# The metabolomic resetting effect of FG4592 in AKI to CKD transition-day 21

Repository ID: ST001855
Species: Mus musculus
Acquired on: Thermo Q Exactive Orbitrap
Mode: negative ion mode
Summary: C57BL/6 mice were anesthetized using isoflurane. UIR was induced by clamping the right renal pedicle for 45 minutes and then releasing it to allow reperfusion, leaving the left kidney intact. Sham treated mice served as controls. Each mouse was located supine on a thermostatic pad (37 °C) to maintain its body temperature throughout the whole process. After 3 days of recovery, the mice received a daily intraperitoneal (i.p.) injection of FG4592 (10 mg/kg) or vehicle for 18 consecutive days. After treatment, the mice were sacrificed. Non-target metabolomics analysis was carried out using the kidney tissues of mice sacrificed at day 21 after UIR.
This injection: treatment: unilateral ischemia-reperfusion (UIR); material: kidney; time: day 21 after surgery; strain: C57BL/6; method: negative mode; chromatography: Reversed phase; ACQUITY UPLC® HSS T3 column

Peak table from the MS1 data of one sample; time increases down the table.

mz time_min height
552.859 1.50 2.1e6
384.936 1.50 1.8e6
213.085 1.50 1.8e6
143.034 1.50 1.3e6
636.821 1.50 1.3e6
536.885 1.50 1.3e6
620.846 1.50 1.1e6
452.924 1.50 8.8e5
128.958 1.52 1.8e7
264.935 1.52 1.1e7
332.922 1.52 8.0e6
348.896 1.52 6.8e6
196.946 1.52 5.2e6
280.909 1.52 5.1e6
416.884 1.52 4.6e6
364.870 1.52 3.1e6
500.845 1.52 3.0e6
432.857 1.52 3.0e6
181.071 1.52 2.3e6
568.833 1.52 2.0e6
307.084 1.52 1.6e6
584.807 1.52 1.4e6
516.819 1.52 1.4e6
212.920 1.52 1.2e6
296.883 1.52 1.2e6
188.092 1.52 1.1e6
652.794 1.52 1.0e6
206.103 1.52 9.7e5
448.832 1.52 8.8e5
101.023 1.55 4.2e6
367.105 1.55 2.0e6
162.076 1.55 1.9e6
277.074 1.55 1.0e6
151.060 1.55 9.6e5
139.983 1.57 6.5e6
241.092 1.57 2.9e6
257.066 1.57 1.1e6
154.061 1.60 3.6e7
167.020 1.60 1.8e7
130.061 1.60 7.6e6
88.039 1.60 4.9e6
157.035 1.60 3.3e6
222.049 1.60 2.8e6
266.088 1.60 1.4e6
307.114 1.60 8.9e5
116.034 1.60 8.6e5
173.103 1.62 1.5e7
114.055 1.62 5.2e6
160.060 1.62 3.1e6
131.081 1.62 2.6e6
101.023 1.62 1.9e6
166.017 1.62 1.7e6
375.152 1.62 1.4e6
189.057 1.62 1.3e6
132.065 1.62 8.4e5
130.050 1.65 1.3e7
351.141 1.65 4.2e6
199.037 1.65 1.8e6
353.157 1.65 1.4e6
256.059 1.65 1.2e6
192.033 1.65 1.0e6
148.006 1.67 4.0e6
209.066 1.67 1.1e6
89.023 1.70 9.2e6
145.049 1.73 1.3e7
194.103 1.73 7.9e6
173.092 1.73 3.5e6
168.077 1.73 1.8e6
165.039 1.73 1.7e6
222.098 1.73 1.1e6
178.017 1.75 1.9e6
193.035 1.78 1.3e6
162.022 1.78 1.2e6
112.039 1.78 1.1e6
116.070 1.80 1.3e7
239.115 1.80 3.6e6
247.130 1.80 3.3e6
187.108 1.80 3.0e6
190.071 1.80 2.7e6
346.056 1.80 2.7e6
165.039 1.80 2.2e6
249.091 1.80 2.0e6
187.024 1.80 1.5e6
160.060 1.80 1.2e6
142.997 1.80 1.1e6
173.008 1.80 1.0e6
196.108 1.80 9.9e5
184.061 1.80 9.6e5
132.011 1.83 5.1e6
128.034 1.93 3.4e6
112.984 1.93 1.3e6
201.135 1.96 3.2e6
306.120 1.96 1.1e6
127.039 1.99 1.4e6
134.893 2.03 9.7e5
220.028 2.05 2.2e6
181.036 2.05 9.3e5
151.025 2.08 1.9e8
135.030 2.08 1.6e8
111.018 2.08 5.0e7
218.103 2.08 4.7e7
180.066 2.08 2.9e7
148.042 2.08 2.7e7
306.120 2.08 1.6e7
245.012 2.08 9.4e6
278.125 2.08 8.4e6
144.065 2.08 4.6e6
248.023 2.08 4.3e6
188.092 2.08 4.0e6
476.094 2.08 2.7e6
136.027 2.08 2.0e6
220.064 2.08 1.7e6
190.017 2.08 1.4e6
217.107 2.08 1.4e6
117.054 2.08 1.3e6
238.021 2.08 1.2e6
215.103 2.08 1.1e6
187.097 2.08 9.7e5
131.089 2.08 8.3e5
243.062 2.10 1.6e7
289.068 2.10 4.3e6
259.130 2.10 1.1e6
250.951 2.10 8.4e5
279.039 2.13 6.1e6
306.058 2.13 1.2e6
369.099 2.13 1.0e6
130.086 2.15 2.3e7
176.038 2.18 1.5e6
89.023 2.21 5.7e6
134.893 2.22 1.2e6
89.023 2.31 5.8e6
135.030 2.31 2.5e6
158.977 2.40 1.5e6
89.023 2.42 4.7e6
194.905 2.43 3.5e6
89.023 2.45 4.3e6
158.977 2.48 1.7e6
134.893 2.48 1.1e6
134.893 2.52 1.0e6
89.023 2.61 4.6e6
89.023 2.71 4.2e6
158.977 2.75 1.9e6
116.927 2.75 1.2e6
111.018 2.75 4.3e6
89.023 2.79 3.9e6
89.023 2.82 4.2e6
158.977 2.93 2.0e6
151.025 3.01 4.9e6
310.097 3.04 8.4e5
180.066 3.05 9.1e6
151.025 3.11 3.8e7
89.023 3.11 4.1e6
103.039 3.13 2.0e6
130.086 3.15 9.7e6
218.103 3.15 5.3e6
292.141 3.15 9.3e5
135.030 3.17 3.3e7
89.023 3.17 3.7e6
158.977 3.23 1.8e6
89.023 3.24 4.2e6
89.023 3.28 3.6e6
89.023 3.39 3.2e6
158.977 3.45 1.7e6
134.893 3.47 8.8e5
89.023 3.53 3.0e6
89.023 3.54 3.4e6
89.023 3.56 3.2e6
158.977 3.60 1.7e6
243.062 3.63 5.0e6
279.039 3.63 4.7e6
289.068 3.63 1.3e6
306.058 3.63 1.3e6
267.074 3.64 2.2e6
103.039 3.64 1.9e6
116.927 3.64 1.3e6
327.024 3.64 8.6e5
134.893 3.66 8.9e5
89.023 3.72 3.3e6
194.905 3.72 3.0e6
158.977 3.79 1.5e6
103.039 3.80 1.7e6
89.023 3.88 3.2e6
103.039 3.93 1.7e6
103.039 3.95 1.7e6
135.030 4.00 1.8e6
158.977 4.00 1.5e6
103.039 4.06 1.8e6
89.023 4.08 2.8e6
103.038 4.14 1.8e6
158.977 4.15 1.6e6
135.030 4.18 1.8e6
103.039 4.24 1.8e6
89.023 4.25 3.0e6
158.977 4.31 1.4e6
89.023 4.34 3.0e6
135.030 4.37 1.6e6
89.023 4.40 2.7e6
130.086 4.42 1.3e6
158.977 4.42 1.4e6
89.023 4.47 2.7e6
